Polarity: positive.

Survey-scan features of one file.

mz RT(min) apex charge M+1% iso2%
618.596 16.73 4.4e1 - - -
551.537 16.73 2.4e1 - - -
102.092 16.73 1.7e1 - - -
100.091 16.73 8.1e0 - - -
588.549 16.73 3.2e1 - - -
593.574 16.73 2.7e1 - - -
704.711 16.73 2.2e1 - - -
680.633 16.73 1.4e1 - - -
149.932 16.73 9.1e0 - - -
142.099 16.73 8.1e0 - - -
606.600 16.74 4.6e1 - - -
658.642 16.74 1.8e1 - - -
729.706 16.74 9.4e0 - - -
500.534 16.74 9.1e0 - - -
594.600 16.75 4.8e1 - - -
608.623 16.75 4.8e1 - - -
644.609 16.75 4.5e1 - - -
660.644 16.75 3.1e1 - - -
579.562 16.75 2.5e1 - - -
628.582 16.75 2.0e1 - - -
601.543 16.75 2.0e1 - - -
535.498 16.75 1.8e1 - - -
659.629 16.75 1.8e1 - - -
549.509 16.75 1.7e1 - - -
514.521 16.75 9.1e0 - - -
719.722 16.75 7.1e0 - - -
146.982 16.76 3.7e1 - - -
614.571 16.76 2.7e1 - - -
508.489 16.76 2.5e1 - - -
621.607 16.76 2.2e1 - - -
617.576 16.76 1.9e1 - - -
157.088 16.76 8.1e0 - - -
650.664 16.77 3.6e1 - - -
664.666 16.77 3.4e1 - - -
621.624 16.77 3.2e1 - - -
692.703 16.77 2.0e1 - - -
523.498 16.77 1.8e1 - - -
167.037 16.77 1.4e1 - - -
654.585 16.77 1.4e1 - - -
338.351 16.78 4.1e1 - - -
650.652 16.78 3.5e1 - - -
595.601 16.78 2.4e1 - - -
171.159 16.78 9.1e0 - - -
568.583 16.79 4.1e1 - - -
399.322 16.79 1.4e1 - - -
527.548 16.79 1.1e1 - - -
539.164 16.79 3.7e1 - - -
551.526 16.79 2.9e1 - - -
548.523 16.79 2.6e1 - - -
638.664 16.79 2.5e1 - - -
718.704 16.79 1.9e1 - - -
543.126 16.79 1.7e1 - - -
587.521 16.79 1.7e1 - - -
129.994 16.79 1.6e1 - - -
675.676 16.79 1.4e1 - - -
517.446 16.79 8.1e0 - - -
582.586 16.80 4.5e1 - - -
639.663 16.80 1.9e1 - - -
112.023 16.80 1.1e1 - - -
550.525 16.81 3.3e1 - - -
534.501 16.81 1.9e1 - - -
425.218 16.81 8.1e0 - - -
145.968 16.81 5.1e0 - - -
540.553 16.82 2.8e1 - - -
605.589 16.82 2.4e1 - - -
722.709 16.82 1.6e1 - - -
677.674 16.82 1.5e1 - - -
173.081 16.82 9.1e0 - - -
684.660 16.83 1.6e1 - - -
542.559 16.83 1.2e1 - - -
236.167 16.83 7.0e0 - - -
646.612 16.84 3.7e1 - - -
522.506 16.84 2.7e1 - - -
228.211 16.84 8.1e0 - - -
582.601 16.84 4.1e1 - - -
554.567 16.84 3.8e1 - - -
338.342 16.84 3.5e1 - - -
568.578 16.85 3.9e1 - - -
596.616 16.85 3.7e1 - - -
676.678 16.85 2.7e1 - - -
215.133 16.85 1.9e1 - - -
659.633 16.85 1.8e1 - - -
546.490 16.85 1.4e1 - - -
485.381 16.85 6.1e0 - - -
608.602 16.86 4.8e1 - - -
610.627 16.86 3.4e1 - - -
609.609 16.86 3.3e1 - - -
588.541 16.86 2.9e1 - - -
637.632 16.86 2.1e1 - - -
646.634 16.87 4.1e1 - - -
182.197 16.87 3.6e1 - - -
536.520 16.87 2.9e1 - - -
591.573 16.87 2.6e1 - - -
712.692 16.87 1.6e1 - - -
714.670 16.87 1.4e1 - - -
718.717 16.87 1.4e1 - - -
394.302 16.87 1.2e1 - - -
564.551 16.88 3.9e1 - - -
526.534 16.88 3.2e1 - - -
111.024 16.88 2.3e1 - - -
663.668 16.88 2.2e1 - - -
705.690 16.88 1.6e1 - - -
600.559 16.88 1.5e1 - - -
102.097 16.88 1.3e1 - - -
510.494 16.89 2.7e1 - - -
615.546 16.89 2.4e1 - - -
567.564 16.89 2.1e1 - - -
586.544 16.89 1.9e1 - - -
612.663 16.89 1.4e1 - - -
124.091 16.89 1.3e1 - - -
530.463 16.89 1.2e1 - - -
622.620 16.90 4.8e1 - - -
215.126 16.90 1.7e1 - - -
226.961 16.90 1.6e1 - - -
598.610 16.90 1.5e1 - - -
673.618 16.90 1.3e1 - - -
467.428 16.90 8.1e0 - - -
704.693 16.90 2.3e1 - - -
217.106 16.90 1.9e1 - - -
498.514 16.90 1.4e1 - - -
331.217 16.90 1.3e1 - - -
756.730 16.90 8.1e0 - - -
636.643 16.91 4.4e1 - - -
590.571 16.91 4.3e1 - - -
273.173 16.91 3.2e1 - - -
617.577 16.91 1.8e1 - - -
535.499 16.91 1.6e1 - - -
102.076 16.91 1.1e1 - - -
594.592 16.92 4.3e1 1 51 -
538.539 16.92 3.4e1 - - -
610.634 16.92 3.0e1 - - -
556.581 16.92 2.4e1 - - -
466.427 16.92 1.4e1 - - -
660.639 16.93 3.1e1 - - -
662.655 16.93 2.8e1 - - -
690.683 16.93 2.2e1 - - -
680.696 16.93 1.9e1 - - -
569.578 16.93 1.9e1 - - -
265.970 16.93 1.8e1 - - -
593.476 16.93 1.1e1 - - -
604.584 16.94 4.3e1 - - -
621.618 16.94 2.9e1 - - -
399.319 16.94 1.9e1 - - -
521.478 16.94 1.9e1 - - -
643.577 16.94 1.7e1 - - -
355.292 16.94 1.2e1 - - -
531.473 16.94 9.1e0 - - -
620.620 16.95 4.3e1 - - -
672.641 16.95 3.2e1 - - -
568.585 16.95 3.0e1 - - -
551.528 16.95 2.6e1 - - -
111.020 16.95 2.1e1 - - -
700.671 16.95 2.0e1 - - -
259.146 16.95 1.3e1 - - -
699.675 16.95 1.0e1 - - -
112.115 16.95 7.7e0 - - -
608.620 16.95 4.2e1 - - -
640.629 16.95 2.3e1 - - -
141.966 16.95 1.1e1 - - -
548.504 16.96 2.7e1 - - -
603.557 16.96 2.1e1 - - -
102.096 16.96 1.4e1 - - -
158.967 16.96 1.3e1 - - -
635.640 16.98 1.7e1 - - -
697.666 16.99 4.4e1 1 69 -
374.309 16.99 4.4e1 - - -
556.574 16.99 1.6e1 - - -
361.334 16.99 1.5e1 - - -
657.610 16.99 1.1e1 - - -
377.326 16.99 9.8e0 - - -
392.315 17.00 3.7e1 - - -
211.180 17.00 3.2e1 - - -
209.156 17.00 3.2e1 - - -
173.135 17.01 1.7e1 - - -
959.565 17.01 2.9e1 - - -
601.542 17.01 1.6e1 - - -
650.665 17.02 3.7e1 - - -
619.440 17.02 1.0e1 - - -
636.654 17.03 3.9e1 - - -
553.549 17.03 2.5e1 - - -
651.645 17.03 2.4e1 - - -
573.495 17.03 1.8e1 - - -
632.620 17.04 4.7e1 - - -
391.289 17.04 3.8e1 - - -
704.680 17.04 2.3e1 - - -
642.590 17.04 2.2e1 - - -
414.275 17.04 2.1e1 - - -
688.692 17.04 1.7e1 - - -
506.465 17.04 1.3e1 - - -
671.624 17.04 1.1e1 - - -
105.957 17.04 8.1e0 - - -
630.606 17.05 3.9e1 - - -
705.726 17.05 1.5e1 - - -
493.447 17.05 8.3e0 - - -
638.653 17.06 4.8e1 - - -
562.532 17.06 4.6e1 1 57 -
660.647 17.06 4.0e1 - - -
540.551 17.06 3.8e1 - - -
591.576 17.06 2.8e1 - - -
569.595 17.06 2.3e1 - - -
542.568 17.06 1.9e1 - - -
571.474 17.06 1.6e1 - - -
524.520 17.06 4.7e1 - - -
538.533 17.06 4.3e1 - - -
616.586 17.06 3.9e1 - - -
589.554 17.06 2.8e1 - - -
103.959 17.06 2.6e1 - - -
528.545 17.06 1.7e1 - - -
517.445 17.06 1.3e1 - - -
648.646 17.07 4.8e1 1 60 -
588.546 17.07 3.7e1 - - -
549.509 17.07 2.7e1 - - -
603.556 17.07 2.7e1 - - -
539.522 17.07 2.5e1 - - -
575.417 17.07 1.8e1 - - -
368.389 17.07 1.7e1 - - -
504.445 17.07 1.3e1 - - -
136.023 17.07 7.1e0 - - -
413.270 17.08 4.3e1 - - -
591.557 17.08 3.6e1 - - -
393.315 17.08 1.9e1 - - -
546.493 17.08 1.8e1 - - -
536.525 17.09 3.6e1 - - -
520.486 17.09 3.0e1 - - -
525.525 17.09 2.3e1 - - -
684.647 17.09 2.3e1 - - -
547.501 17.09 1.9e1 - - -
550.531 17.10 4.6e1 - - -
590.566 17.10 4.6e1 - - -
646.626 17.10 4.4e1 - - -
540.556 17.10 4.1e1 - - -
182.192 17.10 3.7e1 - - -
146.984 17.10 3.5e1 - - -
663.652 17.10 2.5e1 - - -
541.547 17.10 1.9e1 - - -
492.452 17.10 1.5e1 - - -
701.399 17.10 8.1e0 - - -
676.668 17.11 4.5e1 - - -
538.543 17.11 4.4e1 - - -
624.638 17.12 4.4e1 - - -
651.651 17.12 3.4e1 - - -
680.480 17.12 2.7e1 - - -
738.673 17.12 1.2e1 - - -
522.510 17.12 3.1e1 - - -
747.526 17.12 3.0e1 - - -
391.284 17.12 2.8e1 - - -
508.490 17.12 2.4e1 - - -
158.971 17.12 2.3e1 - - -
533.475 17.12 1.9e1 - - -
630.598 17.13 4.2e1 - - -
621.618 17.13 3.5e1 - - -
736.539 17.13 2.4e1 - - -
523.500 17.13 2.2e1 - - -
726.693 17.13 1.6e1 - - -
124.092 17.13 1.5e1 - - -
693.681 17.13 1.3e1 - - -
549.515 17.14 3.6e1 - - -
519.458 17.14 1.3e1 - - -
588.547 17.15 4.7e1 - - -
638.646 17.15 4.4e1 - - -
614.528 17.15 4.4e1 - - -
567.562 17.15 3.5e1 - - -
226.958 17.15 3.1e1 - - -
441.306 17.15 3.0e1 - - -
539.533 17.15 2.6e1 - - -
537.517 17.15 2.5e1 - - -
629.562 17.15 2.2e1 - - -
506.469 17.15 2.0e1 - - -
558.498 17.15 1.6e1 - - -
522.498 17.16 3.5e1 - - -
714.657 17.16 2.0e1 - - -
681.683 17.16 1.5e1 - - -
438.405 17.16 1.0e1 - - -
574.525 17.17 3.5e1 - - -
603.568 17.17 3.2e1 - - -
619.597 17.17 3.1e1 - - -
512.511 17.17 2.6e1 - - -
601.548 17.17 2.4e1 - - -
570.589 17.17 2.4e1 - - -
229.151 17.17 1.9e1 - - -
551.535 17.17 3.2e1 - - -
637.632 17.17 3.1e1 - - -
265.970 17.17 2.8e1 - - -
556.586 17.17 2.7e1 - - -
573.514 17.17 2.2e1 - - -
699.223 17.17 1.8e1 - - -
701.679 17.17 1.8e1 - - -
687.702 17.17 1.3e1 - - -
605.572 17.18 3.6e1 - - -
575.538 17.18 3.5e1 - - -
666.677 17.18 3.3e1 - - -
567.575 17.18 2.6e1 - - -
730.724 17.18 1.8e1 - - -
674.653 17.19 4.3e1 - - -
616.577 17.19 3.7e1 - - -
639.658 17.19 2.1e1 - - -
740.718 17.19 1.9e1 - - -
509.489 17.19 1.8e1 - - -
628.579 17.20 3.3e1 - - -
571.483 17.20 3.1e1 - - -
684.629 17.20 2.4e1 - - -
527.541 17.20 1.6e1 - - -
686.208 17.20 1.5e1 - - -
546.507 17.21 2.7e1 - - -
702.682 17.21 2.6e1 - - -
614.581 17.21 2.3e1 - - -
629.590 17.21 2.2e1 - - -
533.477 17.21 1.7e1 - - -
105.958 17.21 1.4e1 - - -
574.533 17.22 3.7e1 - - -
487.365 17.22 3.4e1 - - -
689.665 17.22 2.6e1 - - -
544.477 17.22 1.9e1 - - -
710.672 17.22 1.7e1 - - -
157.082 17.22 7.4e0 - - -
562.533 17.23 4.6e1 - - -
676.670 17.23 4.5e1 - - -
419.323 17.23 3.3e1 - - -
704.704 17.23 3.0e1 - - -
642.581 17.23 2.6e1 - - -
535.492 17.23 2.4e1 - - -
215.132 17.23 2.0e1 - - -
503.440 17.23 1.5e1 - - -
734.745 17.23 1.3e1 - - -
630.590 17.23 4.1e1 - - -
602.556 17.23 3.9e1 - - -
146.985 17.23 3.9e1 - - -
443.331 17.23 3.5e1 - - -
391.288 17.23 2.2e1 - - -
525.537 17.23 2.2e1 - - -
495.466 17.23 1.3e1 - - -
124.088 17.23 9.1e0 - - -
678.688 17.24 4.3e1 - - -
102.093 17.24 1.5e1 - - -
492.463 17.24 1.4e1 - - -
591.571 17.25 4.2e1 - - -
638.661 17.25 4.1e1 - - -
567.564 17.25 3.1e1 - - -
537.525 17.25 2.4e1 - - -
625.643 17.25 2.3e1 - - -
643.581 17.25 2.2e1 - - -
548.520 17.26 4.3e1 - - -
536.512 17.26 3.7e1 - - -
129.990 17.26 2.0e1 - - -
507.473 17.26 1.8e1 - - -
641.576 17.26 1.3e1 - - -
707.650 17.26 1.1e1 - - -
610.637 17.27 4.4e1 - - -
617.560 17.27 3.2e1 - - -
510.496 17.27 3.1e1 - - -
677.671 17.27 2.8e1 - - -
663.447 17.27 1.3e1 - - -
607.593 17.28 3.6e1 - - -
633.621 17.28 3.2e1 - - -
526.429 17.28 2.0e1 - - -
748.776 17.28 1.5e1 - - -
399.316 17.28 4.7e1 - - -
589.544 17.28 2.8e1 - - -
672.643 17.28 2.7e1 - - -
573.511 17.28 2.6e1 - - -
586.525 17.28 2.5e1 - - -
536.520 17.29 4.1e1 - - -
182.194 17.29 3.9e1 - - -
678.675 17.29 3.9e1 - - -
688.658 17.29 3.6e1 - - -
565.545 17.29 3.4e1 - - -
355.287 17.29 2.3e1 - - -
680.695 17.29 1.9e1 - - -
726.688 17.29 1.5e1 - - -
719.738 17.29 1.1e1 - - -
786.724 17.29 7.1e0 - - -
534.498 17.30 3.9e1 - - -
700.663 17.30 2.8e1 - - -
600.542 17.30 2.6e1 - - -
506.477 17.30 2.2e1 - - -
229.146 17.30 2.0e1 - - -
577.538 17.31 3.3e1 - - -
675.667 17.31 2.7e1 - - -
718.694 17.31 2.2e1 - - -
530.474 17.31 1.5e1 - - -
703.690 17.31 1.4e1 - - -
560.524 17.32 3.7e1 - - -
553.554 17.32 3.1e1 - - -
751.518 17.32 1.5e1 - - -
773.725 17.32 8.1e0 - - -
786.724 17.32 7.1e0 - - -
660.642 17.33 4.5e1 - - -
443.346 17.33 3.3e1 - - -
545.472 17.33 2.1e1 - - -
438.380 17.33 1.9e1 - - -
559.497 17.33 1.8e1 - - -
575.422 17.33 1.5e1 - - -
393.311 17.33 1.2e1 - - -
472.483 17.33 9.1e0 - - -
670.623 17.34 2.6e1 - - -
496.476 17.34 2.4e1 - - -
714.700 17.34 2.1e1 - - -
576.556 17.34 4.5e1 - - -
482.474 17.34 2.1e1 - - -
521.487 17.34 1.9e1 - - -
